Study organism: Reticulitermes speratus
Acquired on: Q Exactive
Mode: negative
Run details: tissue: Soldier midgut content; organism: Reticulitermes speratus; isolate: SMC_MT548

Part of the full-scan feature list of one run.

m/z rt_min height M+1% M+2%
402.926 11.11 1.5e4 - -
475.809 11.11 1.4e4 - -
546.839 11.11 1.4e4 - -
392.869 11.14 1.5e4 - -
389.892 11.14 1.4e4 - -
476.846 11.14 1.3e4 - -
410.812 11.17 1.5e4 - -
370.931 11.17 1.3e4 - -
298.964 11.17 1.3e4 - -
540.821 11.20 2.2e4 - -
537.291 11.20 2.0e4 - -
521.844 11.20 1.7e4 - -
434.164 11.20 1.7e4 - -
418.845 11.20 1.7e4 - -
463.851 11.20 1.5e4 - -
348.940 11.20 1.4e4 - -
283.929 11.20 1.3e4 - -
371.849 11.23 2.2e4 - -
488.808 11.23 2.2e4 - -
521.774 11.23 1.9e4 - -
534.804 11.23 1.9e4 - -
414.877 11.23 1.9e4 - -
318.906 11.23 1.4e4 - -
360.880 11.23 1.2e4 - -
517.832 11.25 2.1e4 - -
307.890 11.25 1.7e4 - -
396.838 11.29 1.3e4 - -
290.934 11.29 1.2e4 - -
421.841 11.33 2.0e4 - -
280.916 11.33 1.7e4 - -
414.911 11.33 1.6e4 - -
322.913 11.33 1.4e4 - -
491.823 11.36 1.8e4 - -
492.805 11.36 1.6e4 - -
426.806 11.36 1.4e4 - -
261.851 11.36 1.3e4 - -
299.882 11.36 1.3e4 - -
333.895 11.38 2.0e4 - -
344.877 11.38 1.4e4 - -
506.249 11.38 1.4e4 - -
